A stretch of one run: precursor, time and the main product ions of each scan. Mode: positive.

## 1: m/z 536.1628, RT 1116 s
- INTENSE: 281.0509 299.0615
- MODERATE: 147.0655 149.0447 221.0841 326.9658 341.0175 344.9763 415.0365
- FAINT: 167.0553 207.0322 223.0635 225.0430 239.0949 355.0695 359.0284

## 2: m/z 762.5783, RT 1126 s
- INTENSE: 184.0733
- MODERATE: 185.0768 186.0775
- FAINT: 124.9998 187.0812

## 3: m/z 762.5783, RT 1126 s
- INTENSE: 184.0436 185.0457 186.0383
- FAINT: 187.0280

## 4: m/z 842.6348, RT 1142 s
- INTENSE: 184.0732 659.5001
- MODERATE: 146.9817 637.5178 783.4924
- FAINT: 181.0135 555.9844

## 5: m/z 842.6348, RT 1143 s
- INTENSE: 783.4648
- MODERATE: 659.4722 784.5500

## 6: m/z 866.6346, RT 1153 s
- INTENSE: 808.6122
- MODERATE: 528.4220 806.5855
- FAINT: 502.4110 504.2908 610.4031 807.6003

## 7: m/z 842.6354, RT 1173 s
- INTENSE: 784.5802
- MODERATE: 184.0797 782.7566 783.5225
- FAINT: 458.2801 462.3369 478.3022 502.3706 528.5914 550.4897 659.5762 701.6453 806.6040 810.5566 824.6815

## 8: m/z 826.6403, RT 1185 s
- INTENSE: 183.9859 767.3930 768.5362
- MODERATE: 464.5466 627.6171 808.5078
- FAINT: 279.2330 462.3942 492.4786 496.3624 552.5200 602.5876 626.4438 628.9258 643.5731 715.2958 764.4944 765.5901 783.6044 790.6357 792.5623 794.5742

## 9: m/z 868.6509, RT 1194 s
- INTENSE: 184.0731
- FAINT: 99.9923 102.9504 104.1266 113.9091 130.1174 132.8602 157.8326 289.0219 293.3315 309.7112 382.0555 390.3428 451.9758 624.6177 671.3447 797.9631

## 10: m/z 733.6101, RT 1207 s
- INTENSE: 184.0278
- MODERATE: 185.0055 714.5474
- FAINT: 186.0348 715.5524

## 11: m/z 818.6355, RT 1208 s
- INTENSE: 760.6122
- MODERATE: 184.0950 759.5720
- FAINT: 758.6355

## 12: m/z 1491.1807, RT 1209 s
- INTENSE: 731.6246 760.6329 943.7574
- MODERATE: 732.5814 761.5361 944.6255
- FAINT: 713.6157 745.5896 762.5072 774.6335 775.6028 943.1031 945.5764

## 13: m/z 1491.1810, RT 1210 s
- INTENSE: 731.6061 760.6180 943.6436
- MODERATE: 732.5675 761.5612 944.5710
- FAINT: 713.6255 745.6238 774.6072 775.6086

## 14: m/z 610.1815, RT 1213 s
- INTENSE: 355.0701
- MODERATE: 149.0449 221.0844 266.9991 281.0512 285.0097 400.9848
- FAINT: 147.0657 239.0950 299.0619 326.9660 344.9769 415.0369 418.9952 489.0558

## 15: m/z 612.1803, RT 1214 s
- INTENSE: 355.0698 356.0701 357.0673
- MODERATE: 149.0447 221.0841 222.0849 223.0806 266.9988 268.9959 281.0509 283.0480 285.0093 287.0064 402.9822 417.0347
- FAINT: 147.0654 239.0947 282.0513 286.0095 299.0614 301.0587 400.9838

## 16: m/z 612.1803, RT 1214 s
- INTENSE: 355.1591 356.1205 357.0397
- FAINT: 221.1073 222.1201 223.0874 281.0416 282.0273 283.0308 357.6596 371.0879 372.1282 373.0846 579.1007 595.1329

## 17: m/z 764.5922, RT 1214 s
- INTENSE: 184.0733 185.0768 186.0776
- MODERATE: 187.0811
- FAINT: 124.9996

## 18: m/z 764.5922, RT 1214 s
- INTENSE: 184.0144 185.0486 186.0321
- MODERATE: 187.0322
- FAINT: 188.0984 636.9919

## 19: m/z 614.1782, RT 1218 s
- INTENSE: 357.0674 358.0676 359.0657
- MODERATE: 149.0448 221.0842 222.0851 223.0808 268.9963 283.0484 287.0069 355.0699 356.0705 402.9824 404.9805 419.0323
- FAINT: 151.0412 281.0509 282.0512 284.0484 301.0586 403.9830 417.0344

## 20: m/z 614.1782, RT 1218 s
- INTENSE: 357.0867 358.0740 359.0617
- MODERATE: 355.0744 356.0816 581.1353
- FAINT: 221.1862 222.1626 223.0525 268.9630 281.0540 283.1075 284.0804 285.1099 373.2287 374.1292 375.0918 597.1484

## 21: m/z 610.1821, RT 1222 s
- INTENSE: 355.0700
- MODERATE: 149.0448 221.0843 266.9989 281.0511 285.0096 299.0617 400.9846 415.0367
- FAINT: 147.0657 239.0948 326.9654 344.9768 418.9956 489.0555

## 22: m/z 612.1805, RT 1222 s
- INTENSE: 221.0842 355.0699 357.0675
- MODERATE: 147.0654 149.0447 222.0847 223.0804 266.9987 268.9960 281.0510 282.0513 283.0480 285.0096 287.0066 299.0614 356.0703 402.9825 417.0344
- FAINT: 267.9989 286.0096 301.0596 401.9853

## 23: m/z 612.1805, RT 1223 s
- INTENSE: 355.0359 357.0448
- MODERATE: 356.1031
- FAINT: 221.0486 223.1670 281.0761 283.0206 371.0984 373.0381 579.0947 595.2172

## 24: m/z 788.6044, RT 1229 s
- INTENSE: 183.9945
- MODERATE: 185.0235 186.0581

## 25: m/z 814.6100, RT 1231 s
- INTENSE: 184.0732
- MODERATE: 185.0767 186.0775
- FAINT: 124.9996 164.0083 187.0811 651.5343 673.5156

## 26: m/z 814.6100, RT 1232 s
- INTENSE: 184.0454 185.0351 771.5178
- MODERATE: 186.0417 187.0338 673.5452
- FAINT: 691.5175 796.6562

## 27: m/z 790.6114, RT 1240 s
- INTENSE: 184.0732 185.0768 186.0775
- FAINT: 124.9997 187.0811

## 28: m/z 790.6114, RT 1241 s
- INTENSE: 184.0048 185.0289 186.0511
- MODERATE: 187.0454
- FAINT: 188.0764

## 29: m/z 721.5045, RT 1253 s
- INTENSE: 184.1417 185.1190 663.5333
- MODERATE: 198.0659 280.3208 283.1985 601.2250 607.3915 661.6223
- FAINT: 309.3326 578.8125

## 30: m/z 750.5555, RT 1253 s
- INTENSE: 184.0733
- MODERATE: 185.0766
- FAINT: 92.9017 98.9763 146.9816 177.8345 186.0773 266.2045 368.4330 439.1301 468.5435 495.2328 561.8914 626.5306

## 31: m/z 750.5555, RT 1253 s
- INTENSE: 184.0503 364.3062 390.2568 392.2537 625.4987 626.5335 663.4174
- MODERATE: 185.1165 359.2339 387.3110 391.2384 627.5787 664.4701 732.5336
- FAINT: 361.2528 365.1875 388.3781 393.2065 607.5504 609.5262 651.6116 733.5406

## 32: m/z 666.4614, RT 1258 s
- INTENSE: 497.2717 498.2745 553.3348 554.3376
- MODERATE: 441.2091 442.2114 496.2690 552.3310 609.3971 610.4000
- FAINT: 440.2033 495.2666 666.4644

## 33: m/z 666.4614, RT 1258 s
- INTENSE: 610.3406
- MODERATE: 554.3090 609.4260
- FAINT: 553.3438 608.5236

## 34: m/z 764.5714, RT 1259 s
- INTENSE: 378.2533 387.2287 404.2877
- MODERATE: 361.3251 663.4880 746.4792
- FAINT: 184.0382 280.1642 379.3176 479.2350 508.3781 607.4728 623.6353 747.3730

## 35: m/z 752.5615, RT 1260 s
- INTENSE: 363.2896
- MODERATE: 184.0733 389.3039 390.2762 611.5350
- FAINT: 108.1043 109.1005 110.9829 141.0104 170.9971 213.9800 243.8356 284.8932 298.8325 301.8824 475.7502 551.2924 585.7763

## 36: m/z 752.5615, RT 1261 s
- INTENSE: 390.2605 611.5085
- MODERATE: 363.2510 364.2741 734.5870
- FAINT: 184.1286 391.2280 392.2394 416.3964 627.6958 663.5430 664.4744 733.5861

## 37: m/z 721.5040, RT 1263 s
- INTENSE: 184.0629 184.8831
- MODERATE: 186.0838 480.3553 579.5151 663.5065
- FAINT: 280.1680 439.3942 479.1761 482.5083 596.8426 721.4963

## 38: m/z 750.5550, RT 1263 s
- INTENSE: 390.3271 663.4570
- MODERATE: 184.1220 361.3575 364.2860 609.7182 625.7202 626.4954 664.4158 707.4324 732.5149
- FAINT: 185.0676 185.9298 359.0607 365.2475 392.1567 398.2667 426.2549 470.3330 603.6634 606.7092 721.6700

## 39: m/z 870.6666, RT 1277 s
- INTENSE: 184.0731
- FAINT: 90.1266 91.0425 97.9962 102.9315 131.1171 202.0466 271.2805 272.8603 278.1922 396.9225 425.4280 427.7791 472.4237 490.8091 506.3729 519.0078 539.8156 547.7146 813.1402 840.2556

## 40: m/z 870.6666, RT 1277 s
- INTENSE: 812.5369
- FAINT: 184.0568 810.5080 811.4971

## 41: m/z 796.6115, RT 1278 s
- INTENSE: 184.0273
- MODERATE: 185.0241
- FAINT: 186.0110 509.3403 526.3083 527.3137 528.3246 736.6180 737.4700

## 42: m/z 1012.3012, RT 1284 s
- INTENSE: 237.0791 281.0507 341.0173 355.0697
- MODERATE: 147.0655 149.0448 207.0320 221.0840 223.0633 225.0426 266.9985 285.0094 299.0616 359.0281 429.0890
- FAINT: 207.0695 311.0994 324.9855 326.9653 371.0992 415.0365 1010.7452

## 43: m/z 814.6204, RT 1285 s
- INTENSE: 184.0103
- MODERATE: 185.0382 771.5012
- FAINT: 186.0346 367.1451 530.3622 673.5203 796.5890

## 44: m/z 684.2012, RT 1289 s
- INTENSE: 221.0845 341.0179 355.0703 359.0286
- MODERATE: 147.0657 149.0449 207.0326 225.0431 266.9991 281.0513 285.0097 400.9849 429.0886
- FAINT: 223.0637 239.0950 295.1031 299.0619 342.0182 356.0710 415.0370 418.9952 475.0033

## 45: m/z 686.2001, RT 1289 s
- INTENSE: 221.0842 341.0175 342.0180 343.0152 355.0699 357.0674 359.0284 361.0257
- MODERATE: 147.0655 149.0447 207.0322 222.0847 223.0795 225.0430 266.9987 281.0510 356.0704 360.0285 402.9827 429.0880 430.0893 431.0869

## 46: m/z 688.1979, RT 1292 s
- INTENSE: 221.0842 341.0172 342.0180 343.0153 344.0154 357.0674 361.0259
- MODERATE: 147.0655 149.0447 222.0846 223.0807 225.0431 283.0482 345.0138 355.0699 356.0703 358.0678 359.0309 360.0287 362.0263 431.0873 432.0867

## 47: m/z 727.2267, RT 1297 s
- INTENSE: 683.5573
- MODERATE: 585.6177 682.6104 684.6021 709.7026 710.6205
- FAINT: 363.3408 364.3431 387.3806 390.2245 440.4663 546.6233 547.7997 563.6486 564.6472 586.6561 602.6213 615.4925 667.7432 668.6271 698.3788 708.7738

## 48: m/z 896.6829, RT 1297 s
- INTENSE: 838.5942
- MODERATE: 836.5785 837.6080
- FAINT: 492.4625 493.3936 554.3940 878.6605 879.5362

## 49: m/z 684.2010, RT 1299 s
- INTENSE: 221.0841 341.0173 355.0697 359.0282
- MODERATE: 147.0655 149.0447 207.0322 225.0428 266.9987 281.0509 285.0095 400.9842 429.0880
- FAINT: 223.0635 239.0948 295.1028 299.0615 324.9860 415.0365 418.9961 475.0026 489.0546

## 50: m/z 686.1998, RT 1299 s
- INTENSE: 149.0446 221.0842 341.0171 342.0175 343.0149 355.0695 357.0674 359.0280 361.0255 431.0863
- MODERATE: 147.0654 207.0324 222.0845 223.0791 225.0426 281.0506 285.0093 356.0703 360.0281 402.9820 429.0873 430.0889

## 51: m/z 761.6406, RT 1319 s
- INTENSE: 184.0516
- MODERATE: 184.9778 742.5736
- FAINT: 743.5731

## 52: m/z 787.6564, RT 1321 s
- INTENSE: 184.0308
- MODERATE: 185.0158 186.0124 769.5359

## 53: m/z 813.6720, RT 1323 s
- INTENSE: 184.0612
- MODERATE: 185.0401 795.6365
- FAINT: 186.0837

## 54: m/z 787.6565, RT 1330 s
- INTENSE: 184.0401
- MODERATE: 185.0242 769.6680
- FAINT: 186.0266 663.5307

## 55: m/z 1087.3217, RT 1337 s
- INTENSE: 1039.2512 1053.3915
- MODERATE: 354.1128 355.3781 429.0413 431.1968 449.4941 463.9998 503.0392 520.0364 578.1802 661.5715 745.2697 913.8835 999.5146 1000.1231 1028.1210 1029.0126 1052.7777 1057.8976 1070.4337
- FAINT: 371.9924

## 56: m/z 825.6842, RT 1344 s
- INTENSE: 184.0523
- MODERATE: 765.5977 766.5739 807.7404
- FAINT: 185.0110 642.5866 764.8239 795.3850 796.3287

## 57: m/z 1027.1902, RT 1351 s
- INTENSE: 147.0653 149.0446 221.0842 729.9224 730.9214
- MODERATE: 225.0430 281.0508 400.9828 460.9515 462.9483 534.9684 535.9697 536.9689 594.9363 595.9371 596.9337 654.9007 655.9032 656.8997 670.9537 728.9225 744.9698

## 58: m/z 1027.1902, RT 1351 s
- INTENSE: 994.2455 995.1068
- MODERATE: 906.1074 907.0665 1011.1143
- FAINT: 818.9832 833.0671 905.0678 993.1849 995.8129 1010.0670

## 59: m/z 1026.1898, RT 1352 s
- INTENSE: 993.0992
- MODERATE: 905.0720 1009.1014
- FAINT: 817.0855 831.0464 919.0883

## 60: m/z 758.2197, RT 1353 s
- INTENSE: 149.0450 221.0846 281.0513 341.0180 415.0371
- MODERATE: 147.0658 207.0326 225.0432 282.0517 299.0620 326.9662 342.0184 355.0704 359.0287 429.0887
- FAINT: 239.0952 266.9993 285.0097 344.9768 356.0708 416.0374 475.0037

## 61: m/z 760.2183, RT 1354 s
- INTENSE: 149.0448 221.0844 281.0512 282.0516 283.0484 299.0619 341.0177 343.0156
- MODERATE: 147.0656 184.0734 207.0324 225.0431 301.0590 342.0182 355.0701 356.0707 357.0677 359.0285 361.0262 415.0369 416.0369 417.0350

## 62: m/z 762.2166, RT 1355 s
- INTENSE: 147.0655 149.0447 221.0842 281.0509 282.0514 283.0482 341.0174 342.0179 343.0151 417.0349
- MODERATE: 184.0731 223.0804 284.0485 299.0616 300.0617 301.0587 344.0157 356.0701 357.0676 361.0259 416.0370 418.0345

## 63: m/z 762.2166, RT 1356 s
- INTENSE: 281.0411 282.0797 283.0480 431.1017 504.1617 505.1270 506.1218 507.1046
- MODERATE: 284.0153 285.0190 298.9717 301.0405 342.0568 343.0242 356.1248 357.0720 429.1161 430.1205 432.0900 433.0784 503.1685 638.6268

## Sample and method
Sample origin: Homo sapiens
Preparation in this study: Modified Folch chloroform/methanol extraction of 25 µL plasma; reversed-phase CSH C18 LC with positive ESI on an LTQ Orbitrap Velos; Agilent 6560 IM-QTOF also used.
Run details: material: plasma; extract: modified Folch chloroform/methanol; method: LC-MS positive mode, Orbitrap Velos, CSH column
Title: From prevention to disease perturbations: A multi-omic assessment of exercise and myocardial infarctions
